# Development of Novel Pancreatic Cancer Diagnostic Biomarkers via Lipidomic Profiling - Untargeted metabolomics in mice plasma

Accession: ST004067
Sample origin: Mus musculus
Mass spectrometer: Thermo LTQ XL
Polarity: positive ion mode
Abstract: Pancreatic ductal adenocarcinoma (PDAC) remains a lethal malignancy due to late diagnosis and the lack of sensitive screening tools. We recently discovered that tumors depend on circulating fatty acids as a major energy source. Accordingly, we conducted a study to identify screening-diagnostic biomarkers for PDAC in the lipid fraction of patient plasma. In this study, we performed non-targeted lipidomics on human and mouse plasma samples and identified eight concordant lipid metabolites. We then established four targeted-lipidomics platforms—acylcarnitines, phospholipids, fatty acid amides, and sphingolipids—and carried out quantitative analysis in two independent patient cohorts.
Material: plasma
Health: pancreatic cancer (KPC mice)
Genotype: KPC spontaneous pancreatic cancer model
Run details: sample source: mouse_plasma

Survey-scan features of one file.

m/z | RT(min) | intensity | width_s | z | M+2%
275.081 | 1.44 | 9.9e5 | 4 | - | -
253.099 | 1.46 | 1.8e6 | 7 | - | -
229.140 | 1.46 | 1.6e6 | 6 | - | -
207.158 | 1.48 | 2.2e6 | 7 | - | -
359.202 | 1.51 | 1.7e6 | 10 | - | -
391.229 | 1.52 | 1.2e6 | 5 | - | -
234.205 | 1.53 | 1.4e6 | 7 | - | -
267.115 | 1.54 | 4.8e6 | 8 | - | -
301.099 | 1.54 | 2.1e6 | 8 | - | -
289.097 | 1.54 | 2.0e6 | 7 | - | -
421.315 | 1.60 | 1.0e6 | 9 | - | -
168.047 | 1.61 | 8.9e6 | 9 | - | -
405.244 | 1.63 | 2.5e6 | 5 | - | -
373.218 | 1.63 | 1.6e6 | 6 | - | -
376.258 | 1.68 | 6.9e7 | 14 | 1 | -
414.213 | 1.71 | 7.3e5 | 5 | - | -
751.509 | 1.72 | 1.9e6 | 10 | 1 | -
378.264 | 1.72 | 1.7e6 | 13 | - | -
393.284 | 1.76 | 2.2e7 | 16 | 1 | -
398.240 | 1.76 | 9.0e6 | 27 | 1 | -
421.315 | 1.76 | 8.3e5 | 11 | - | -
61.064 | 1.78 | 7.0e6 | 186 | - | -
419.259 | 1.80 | 2.2e6 | 8 | - | -
373.218 | 1.81 | 1.2e6 | 8 | - | -
357.223 | 1.91 | 6.7e5 | 4 | - | -
103.111 | 1.96 | 9.7e6 | 163 | - | -
79.075 | 1.96 | 2.0e6 | 113 | - | -
121.122 | 1.96 | 1.8e7 | 163 | 1 | -
387.233 | 2.01 | 1.5e6 | 10 | - | -
317.171 | 2.01 | 8.9e5 | 3 | - | -
401.248 | 2.01 | 7.2e5 | 6 | - | -
433.275 | 2.02 | 2.3e6 | 10 | - | -
205.074 | 2.10 | 1.2e6 | 63 | - | -
104.114 | 2.11 | 6.4e5 | 56 | - | -
392.253 | 2.13 | 1.8e6 | 8 | - | -
414.234 | 2.16 | 9.4e5 | 8 | - | -
145.016 | 2.17 | 1.3e6 | 72 | - | -
260.236 | 2.24 | 2.4e6 | 8 | - | -
239.160 | 2.24 | 8.1e5 | 11 | - | -
135.101 | 2.28 | 1.1e6 | 97 | - | -
199.168 | 2.29 | 6.6e5 | 21 | - | -
433.274 | 2.30 | 6.9e5 | 7 | - | -
447.290 | 2.31 | 2.2e6 | 8 | - | -
401.249 | 2.31 | 1.2e6 | 8 | - | -
325.197 | 2.41 | 5.9e5 | 7 | - | -
280.161 | 2.54 | 4.6e5 | 9 | - | -
415.264 | 2.60 | 5.7e5 | 5 | - | -
461.306 | 2.61 | 1.1e6 | 8 | - | -
274.273 | 2.64 | 1.2e6 | 10 | - | -
235.168 | 2.65 | 8.4e5 | 7 | - | -
157.083 | 2.68 | 6.9e5 | 49 | - | -
239.199 | 2.74 | 6.2e5 | 5 | - | -
288.288 | 2.79 | 6.7e6 | 14 | 1 | -
281.171 | 2.88 | 6.0e6 | 10 | 1 | -
260.236 | 2.89 | 2.3e6 | 6 | - | -
259.189 | 2.90 | 9.4e6 | 10 | 1 | -
185.116 | 2.90 | 7.6e5 | 5 | - | -
149.023 | 2.94 | 4.7e6 | 10 | - | -
301.140 | 2.95 | 8.5e6 | 11 | 1 | -
279.158 | 2.95 | 7.5e6 | 14 | 1 | -
205.084 | 2.95 | 2.0e6 | 11 | - | -
393.309 | 3.06 | 4.1e7 | 7 | 1 | 3
415.291 | 3.06 | 4.3e6 | 8 | 1 | -
289.292 | 3.07 | 9.3e5 | 4 | - | -
290.283 | 3.11 | 6.5e6 | 10 | 1 | -
352.305 | 3.14 | 4.0e6 | 7 | - | -
349.233 | 3.17 | 1.7e6 | 6 | - | -
344.278 | 3.17 | 1.5e6 | 5 | - | -
309.202 | 3.27 | 5.7e7 | 9 | 1 | -
199.168 | 3.27 | 4.8e7 | 8 | 1 | -
287.220 | 3.27 | 2.7e7 | 9 | 1 | -
304.247 | 3.27 | 2.3e7 | 9 | 1 | -
111.116 | 3.27 | 2.1e7 | 7 | 1 | -
69.069 | 3.27 | 3.0e6 | 7 | - | -
325.176 | 3.29 | 3.2e6 | 8 | - | -
290.283 | 3.33 | 1.1e6 | 7 | - | -
281.171 | 3.43 | 2.0e6 | 20 | - | -
79.075 | 3.43 | 1.7e6 | 48 | - | -
205.085 | 3.43 | 1.0e6 | 14 | - | -
302.143 | 3.43 | 7.7e5 | 8 | - | -
135.101 | 3.46 | 8.8e5 | 30 | - | -
104.114 | 3.51 | 5.0e5 | 5 | - | -
590.487 | 3.51 | 1.0e6 | 4 | - | -
518.322 | 3.52 | 7.1e5 | 4 | - | -
122.125 | 3.58 | 1.0e6 | 34 | - | -
351.321 | 3.58 | 9.1e5 | 5 | - | -
494.321 | 3.59 | 2.0e6 | 5 | - | -
522.343 | 3.67 | 7.6e5 | 2 | - | -
228.231 | 3.68 | 2.4e6 | 5 | - | -
568.337 | 3.72 | 2.8e6 | 4 | 1 | -
316.320 | 3.73 | 3.4e6 | 8 | - | -
544.337 | 3.74 | 6.3e6 | 4 | 1 | -
566.318 | 3.74 | 1.0e6 | 3 | - | -
200.200 | 3.78 | 1.8e6 | 7 | - | -
520.337 | 3.79 | 2.0e7 | 7 | 1 | 5
542.318 | 3.80 | 2.7e6 | 9 | 1 | -
288.267 | 3.82 | 8.9e5 | 3 | - | -
214.252 | 3.85 | 2.7e6 | 8 | - | -
309.250 | 3.90 | 1.2e6 | 3 | - | -
255.242 | 3.90 | 9.5e6 | 4 | 1 | -
301.139 | 3.90 | 2.3e6 | 9 | - | -
546.353 | 3.94 | 1.9e6 | 4 | - | -
522.352 | 3.94 | 7.4e6 | 3 | 1 | -
496.337 | 3.98 | 3.4e7 | 7 | 1 | 4
518.319 | 4.02 | 3.9e6 | 7 | 1 | -
230.247 | 4.03 | 1.1e7 | 19 | 1 | -
355.282 | 4.03 | 5.3e6 | 3 | - | -
337.272 | 4.03 | 4.8e6 | 4 | - | -
377.264 | 4.03 | 4.2e6 | 3 | - | -
242.247 | 4.04 | 2.2e6 | 3 | - | -
522.352 | 4.08 | 1.7e7 | 7 | 1 | -
544.335 | 4.08 | 2.1e6 | 6 | - | -
318.314 | 4.11 | 3.3e6 | 9 | - | -
372.309 | 4.11 | 1.5e6 | 2 | - | -
269.257 | 4.13 | 4.4e6 | 3 | - | -
316.320 | 4.13 | 3.3e6 | 7 | - | -
256.262 | 4.17 | 2.0e7 | 5 | 1 | -
283.262 | 4.19 | 2.1e6 | 13 | - | -
365.301 | 4.21 | 4.3e6 | 14 | - | -
281.171 | 4.21 | 1.2e6 | 6 | - | -
325.309 | 4.22 | 6.7e6 | 14 | - | -
313.272 | 4.22 | 2.4e6 | 3 | - | -
282.278 | 4.27 | 1.3e7 | 4 | - | -
270.278 | 4.27 | 3.9e6 | 5 | - | -
301.140 | 4.27 | 2.5e6 | 20 | - | -
228.231 | 4.28 | 4.6e7 | 5 | 1 | -
379.280 | 4.29 | 8.6e6 | 4 | 1 | -
339.288 | 4.29 | 6.6e6 | 5 | - | -
357.298 | 4.30 | 4.2e6 | 4 | - | -
353.264 | 4.30 | 2.5e6 | 3 | - | -
283.273 | 4.36 | 7.4e7 | 4 | 1 | -
240.267 | 4.36 | 3.8e6 | 3 | - | -
353.255 | 4.36 | 1.9e6 | 2 | - | -
337.281 | 4.37 | 1.4e7 | 3 | 1 | -
408.307 | 4.39 | 1.9e6 | 2 | - | -
546.350 | 4.40 | 4.8e6 | 6 | 1 | -
79.075 | 4.41 | 1.2e6 | 8 | - | -
524.368 | 4.43 | 2.5e7 | 5 | 1 | 4
298.309 | 4.48 | 6.4e6 | 4 | 1 | -
242.247 | 4.52 | 7.4e6 | 5 | - | -
408.306 | 4.52 | 1.6e6 | 2 | - | -
228.195 | 4.53 | 6.2e6 | 4 | - | -
270.278 | 4.54 | 1.7e7 | 4 | 1 | -
297.289 | 4.59 | 4.2e6 | 5 | - | -
371.100 | 4.62 | 5.8e6 | 5 | - | -
351.296 | 4.63 | 2.2e6 | 2 | - | -
546.351 | 4.63 | 2.2e6 | 2 | - | -
413.264 | 4.63 | 2.2e7 | 5 | 1 | -
284.293 | 4.64 | 1.4e7 | 4 | 1 | -
306.275 | 4.64 | 5.3e6 | 3 | - | -
279.158 | 4.64 | 3.5e6 | 21 | - | -
149.023 | 4.67 | 4.4e6 | 16 | - | -
391.283 | 4.68 | 2.6e7 | 14 | 1 | -
473.315 | 4.68 | 8.4e6 | 4 | 1 | -
332.291 | 4.70 | 2.1e6 | 2 | - | -
371.314 | 4.71 | 1.0e7 | 7 | 1 | -
310.309 | 4.71 | 7.5e6 | 5 | - | -
393.296 | 4.71 | 5.3e6 | 10 | - | -
312.325 | 4.74 | 4.8e6 | 4 | - | -
298.309 | 4.76 | 2.8e6 | 4 | - | -
256.262 | 4.77 | 6.8e7 | 5 | 1 | -
336.325 | 4.82 | 1.9e6 | 5 | - | -
621.602 | 4.83 | 1.4e6 | 2 | - | -
311.304 | 4.84 | 5.6e7 | 5 | 1 | -
268.299 | 4.84 | 3.2e6 | 5 | - | -
365.312 | 4.85 | 1.1e7 | 6 | 1 | -
301.139 | 4.90 | 1.8e6 | 23 | - | -
281.171 | 4.90 | 9.6e5 | 5 | - | -
230.247 | 4.90 | 8.8e5 | 4 | - | -
244.262 | 4.90 | 9.6e5 | 4 | - | -
419.306 | 4.92 | 1.7e6 | 3 | - | -
326.340 | 4.95 | 1.1e7 | 5 | 1 | -
282.278 | 4.98 | 1.6e6 | 13 | - | -
462.144 | 4.99 | 1.9e6 | 4 | - | -
445.118 | 4.99 | 1.6e6 | 5 | - | -
280.262 | 4.99 | 1.5e6 | 4 | - | -
270.278 | 5.00 | 8.7e6 | 11 | 1 | -
298.309 | 5.03 | 2.1e7 | 5 | 1 | -
320.291 | 5.04 | 1.7e6 | 4 | - | -
407.384 | 5.06 | 8.4e6 | 13 | 1 | -
312.325 | 5.06 | 2.2e6 | 6 | - | -
340.356 | 5.06 | 9.8e5 | 2 | - | -
179.063 | 5.07 | 1.7e6 | 49 | - | -
505.343 | 5.09 | 1.2e6 | 2 | - | -
340.347 | 5.15 | 1.4e6 | 3 | - | -
98.984 | 5.17 | 2.8e6 | 6 | - | -
338.340 | 5.18 | 6.1e7 | 8 | 1 | -
435.358 | 5.18 | 4.7e7 | 6 | 1 | 3
360.322 | 5.18 | 1.6e7 | 8 | 1 | -
457.339 | 5.18 | 7.5e6 | 7 | 1 | -
323.233 | 5.18 | 4.5e6 | 6 | - | -
211.108 | 5.18 | 1.9e6 | 5 | - | -
675.674 | 5.18 | 1.7e6 | 4 | - | -
340.355 | 5.24 | 1.0e7 | 5 | 1 | -
366.321 | 5.24 | 3.1e6 | 6 | - | -
284.293 | 5.29 | 1.1e8 | 6 | 1 | 2
391.282 | 5.29 | 2.4e6 | 10 | - | -
149.022 | 5.29 | 1.9e6 | 14 | - | -
279.158 | 5.29 | 2.5e6 | 13 | - | -
259.189 | 5.29 | 1.8e6 | 15 | - | -
421.322 | 5.30 | 3.5e6 | 4 | - | -
405.328 | 5.32 | 1.3e6 | 2 | - | -
298.309 | 5.36 | 3.0e6 | 7 | - | -
419.343 | 5.36 | 1.3e6 | 3 | - | -
536.162 | 5.36 | 1.0e6 | 2 | - | -
281.171 | 5.38 | 9.2e5 | 3 | - | -
242.283 | 5.50 | 6.4e6 | 16 | 1 | -
308.293 | 5.54 | 2.4e6 | 5 | - | -
425.360 | 5.56 | 5.4e7 | 17 | 1 | 4
281.210 | 5.56 | 4.3e6 | 15 | - | -
682.631 | 5.56 | 1.9e6 | 15 | - | -
447.342 | 5.57 | 1.9e7 | 20 | 1 | -
313.236 | 5.57 | 1.8e6 | 14 | - | -
464.320 | 5.57 | 1.2e6 | 10 | - | -
463.316 | 5.60 | 4.5e6 | 10 | - | -
312.325 | 5.60 | 1.0e6 | 3 | - | -
396.418 | 5.65 | 9.0e5 | 3 | - | -
340.355 | 5.67 | 1.3e6 | 3 | - | -
366.371 | 5.69 | 1.5e6 | 4 | - | -
326.340 | 5.69 | 1.2e6 | 2 | - | -
259.189 | 5.71 | 1.3e6 | 8 | - | -
322.309 | 5.80 | 9.0e5 | 3 | - | -
442.352 | 5.83 | 7.6e6 | 5 | 1 | -
258.278 | 5.85 | 4.6e7 | 40 | 1 | -
301.139 | 5.85 | 2.8e6 | 32 | - | -
312.325 | 5.85 | 2.0e6 | 6 | - | -
391.282 | 5.85 | 9.7e5 | 26 | - | -
157.083 | 5.85 | 7.6e5 | 25 | - | -
79.075 | 5.89 | 7.4e5 | 40 | - | -
413.264 | 5.90 | 7.2e5 | 18 | - | -
149.022 | 5.94 | 1.2e6 | 31 | - | -
281.171 | 5.98 | 1.5e6 | 24 | - | -
259.189 | 5.98 | 1.4e6 | 26 | - | -
104.106 | 5.98 | 6.0e5 | 3 | - | -
260.284 | 5.98 | 5.8e5 | 11 | - | -
195.035 | 5.98 | 5.6e5 | 22 | - | -
256.262 | 6.02 | 5.3e5 | 24 | - | -
368.350 | 6.12 | 1.0e6 | 12 | - | -
756.550 | 6.13 | 9.5e5 | 6 | - | -
806.567 | 6.17 | 4.3e5 | 3 | - | -
424.449 | 6.21 | 1.0e6 | 5 | - | -
782.566 | 6.30 | 2.4e6 | 6 | 1 | -
115.252 | 6.30 | 7.5e5 | 4 | - | -
145.869 | 6.30 | 6.5e5 | 10 | - | -
663.450 | 6.31 | 7.7e6 | 7 | 1 | 11
685.431 | 6.31 | 1.2e6 | 7 | 1 | -
104.106 | 6.31 | 7.9e5 | 10 | - | -
354.371 | 6.33 | 5.8e5 | 3 | - | -
115.254 | 6.34 | 7.8e5 | 5 | - | -
703.571 | 6.34 | 2.9e6 | 5 | 1 | -
379.352 | 6.36 | 1.3e7 | 8 | 1 | -
284.293 | 6.38 | 4.7e5 | 16 | - | -
806.565 | 6.41 | 1.9e6 | 7 | 1 | -
279.157 | 6.44 | 3.0e5 | 5 | - | -
301.139 | 6.46 | 3.4e5 | 6 | - | -
195.035 | 6.46 | 3.0e5 | 10 | - | -
179.063 | 6.46 | 2.7e5 | 9 | - | -
135.101 | 6.47 | 2.9e5 | 10 | - | -
259.189 | 6.48 | 4.4e5 | 11 | - | -
782.566 | 6.50 | 2.1e6 | 6 | 1 | 11
804.547 | 6.53 | 2.3e5 | 2 | - | -
808.581 | 6.57 | 3.5e5 | 3 | - | -
760.572 | 6.64 | 3.1e5 | 10 | - | -
143.045 | 6.65 | 1.4e5 | 2 | - | -
115.268 | 6.68 | 1.9e5 | 4 | - | -
122.125 | 6.79 | 2.2e5 | 17 | - | -
143.045 | 6.81 | 2.8e5 | 2 | - | -
433.323 | 6.81 | 2.7e5 | 6 | - | -
209.050 | 6.82 | 3.9e5 | 13 | - | -
185.092 | 6.82 | 3.1e5 | 12 | - | -
115.266 | 6.85 | 3.0e5 | 4 | - | -
104.106 | 6.87 | 3.5e5 | 8 | - | -
452.480 | 6.90 | 1.5e6 | 10 | 1 | -
785.585 | 6.90 | 8.3e5 | 10 | - | -
115.263 | 6.94 | 5.8e5 | 7 | - | -
145.881 | 6.94 | 4.6e5 | 2 | - | -
808.581 | 6.94 | 3.6e5 | 6 | - | -
369.349 | 6.95 | 1.1e7 | 8 | 1 | -
758.565 | 6.95 | 2.8e6 | 9 | 1 | -
784.581 | 6.95 | 1.8e6 | 9 | - | -
782.566 | 6.95 | 6.0e5 | 7 | - | -
810.596 | 6.95 | 5.4e5 | 5 | - | -
301.139 | 6.99 | 1.1e6 | 13 | - | -
259.203 | 6.99 | 7.5e5 | 3 | - | -
391.282 | 6.99 | 4.6e5 | 8 | - | -
279.157 | 7.00 | 6.6e5 | 15 | - | -
281.171 | 7.00 | 5.6e5 | 18 | - | -
772.582 | 7.05 | 3.8e5 | 3 | - | -
259.281 | 7.06 | 8.1e5 | 16 | - | -
149.022 | 7.06 | 5.4e5 | 14 | - | -
272.293 | 7.06 | 1.2e6 | 23 | - | -
835.600 | 7.10 | 3.1e5 | 3 | - | -
734.565 | 7.10 | 3.2e5 | 3 | - | -
834.596 | 7.12 | 6.0e5 | 5 | - | -
760.582 | 7.19 | 2.1e6 | 8 | 1 | 11
810.596 | 7.29 | 1.2e6 | 8 | 1 | -
466.496 | 7.32 | 1.8e5 | 3 | - | -
786.596 | 7.37 | 2.1e6 | 21 | 1 | 12
185.092 | 7.37 | 3.8e5 | 15 | - | -
143.045 | 7.37 | 2.9e5 | 11 | - | -
115.014 | 7.37 | 1.8e5 | 4 | - | -
115.277 | 7.41 | 2.2e5 | 6 | - | -
421.399 | 7.52 | 5.0e5 | 8 | - | -
122.125 | 7.59 | 2.5e5 | 2 | - | -
808.579 | 7.60 | 3.3e5 | 19 | - | -
104.106 | 7.69 | 4.6e5 | 15 | - | -
812.612 | 7.71 | 4.4e5 | 10 | - | -
508.578 | 7.72 | 2.7e5 | 7 | - | -
480.511 | 7.74 | 3.5e6 | 11 | 1 | -
157.082 | 7.81 | 3.3e5 | 20 | - | -
195.035 | 7.87 | 4.2e5 | 27 | - | -
79.075 | 7.88 | 5.3e5 | 57 | - | -
135.101 | 7.89 | 4.1e5 | 26 | - | -
259.203 | 7.92 | 9.6e5 | 37 | - | -
391.282 | 7.94 | 4.2e5 | 13 | - | -
143.045 | 7.94 | 5.4e5 | 24 | - | -
270.314 | 7.95 | 7.1e6 | 15 | 1 | -
104.106 | 7.99 | 5.9e5 | 23 | - | -
494.526 | 8.03 | 6.4e5 | 10 | - | -
788.613 | 8.11 | 1.1e6 | 11 | 1 | -
786.598 | 8.23 | 4.0e5 | 3 | - | -
494.526 | 8.24 | 5.7e5 | 8 | - | -
461.354 | 8.37 | 5.9e5 | 11 | - | -
259.189 | 8.38 | 1.2e6 | 10 | - | -
259.269 | 8.38 | 8.9e5 | 5 | - | -
286.309 | 8.39 | 3.4e7 | 67 | 1 | -
104.106 | 8.41 | 6.5e5 | 14 | - | -
288.315 | 8.45 | 5.9e5 | 30 | - | -
104.106 | 8.49 | 8.8e5 | 8 | - | -
259.281 | 8.50 | 8.3e5 | 5 | - | -
115.298 | 8.59 | 5.7e5 | 3 | - | -
302.143 | 8.61 | 5.9e5 | 15 | - | -
647.456 | 8.65 | 2.1e6 | 9 | 1 | -
259.203 | 8.66 | 1.2e6 | 44 | - | -
482.951 | 8.66 | 5.9e5 | 22 | - | -
259.281 | 8.71 | 9.6e5 | 44 | - | -
143.045 | 8.75 | 5.5e5 | 6 | - | -
104.106 | 8.75 | 7.6e5 | 9 | - | -
508.542 | 8.79 | 5.3e6 | 12 | 1 | -
272.293 | 8.91 | 5.5e5 | 20 | - | -
309.202 | 8.95 | 5.3e5 | 18 | - | -
463.445 | 9.02 | 1.6e7 | 12 | 1 | -
522.558 | 9.13 | 5.3e5 | 5 | - | -
813.681 | 9.19 | 5.5e5 | 6 | - | -
104.106 | 9.22 | 8.4e5 | 12 | - | -
369.350 | 9.43 | 1.3e6 | 55 | - | -
482.951 | 9.43 | 7.6e5 | 51 | - | -
259.202 | 9.46 | 1.2e6 | 11 | - | -
259.281 | 9.49 | 8.9e5 | 11 | - | -
104.106 | 9.53 | 6.5e5 | 7 | - | -
259.189 | 9.55 | 1.3e6 | 6 | - | -
259.281 | 9.62 | 1.0e6 | 8 | - | -
272.293 | 9.66 | 6.6e5 | 39 | - | -
259.189 | 9.67 | 1.4e6 | 4 | - | -
259.269 | 9.67 | 1.1e6 | 4 | - | -
258.278 | 9.70 | 6.1e6 | 149 | - | -
259.202 | 9.85 | 1.5e6 | 17 | - | -
143.045 | 9.87 | 7.8e5 | 60 | - | -
536.573 | 10.04 | 5.1e6 | 16 | 1 | -
601.546 | 10.10 | 1.5e6 | 13 | 1 | -
259.200 | 10.15 | 1.4e6 | 15 | - | -
259.189 | 10.24 | 1.4e6 | 4 | - | -
494.527 | 10.26 | 9.7e5 | 10 | - | -
259.281 | 10.29 | 8.7e5 | 15 | - | -
171.098 | 10.36 | 5.2e5 | 3 | - | -
104.106 | 10.40 | 5.9e5 | 7 | - | -
279.158 | 10.42 | 1.8e6 | 218 | - | -
259.189 | 10.42 | 1.4e6 | 13 | - | -
391.282 | 10.42 | 1.1e6 | 398 | - | -
393.296 | 10.42 | 5.4e5 | 5 | - | -
259.268 | 10.49 | 1.1e6 | 6 | - | -
461.353 | 10.49 | 6.5e5 | 3 | - | -
171.098 | 10.50 | 5.2e5 | 5 | - | -
259.189 | 10.58 | 1.4e6 | 6 | - | -
259.263 | 10.58 | 8.2e5 | 6 | - | -
149.022 | 10.59 | 1.4e6 | 481 | - | -
383.814 | 10.75 | 1.0e6 | 23 | - | -
259.189 | 10.83 | 1.5e6 | 393 | - | -
578.620 | 10.85 | 7.2e5 | 13 | - | -
171.098 | 10.89 | 5.1e5 | 4 | - | -
135.101 | 11.12 | 5.3e5 | 3 | - | -
272.293 | 11.19 | 5.1e5 | 8 | - | -
209.051 | 11.38 | 1.2e6 | 500 | - | -
461.354 | 11.38 | 8.5e5 | 80 | - | -
171.098 | 11.39 | 6.0e5 | 28 | - | -
115.014 | 11.44 | 4.8e5 | 2 | - | -
171.098 | 11.48 | 5.6e5 | 3 | - | -
719.570 | 11.66 | 1.1e6 | 29 | - | -
393.296 | 11.66 | 6.7e5 | 42 | - | -
369.350 | 11.67 | 1.6e6 | 31 | - | -
629.577 | 11.75 | 1.4e6 | 13 | 1 | -
115.014 | 11.84 | 5.2e5 | 7 | - | -
461.353 | 11.95 | 6.7e5 | 33 | - | -
544.541 | 12.03 | 5.1e5 | 5 | - | -
522.558 | 12.04 | 1.2e6 | 12 | - | -
171.098 | 12.10 | 5.1e5 | 12 | - | -
226.950 | 12.23 | 5.2e5 | 13 | - | -
461.353 | 12.50 | 5.7e5 | 9 | - | -
282.174 | 12.50 | 5.1e5 | 24 | - | -
226.950 | 12.59 | 5.1e5 | 6 | - | -
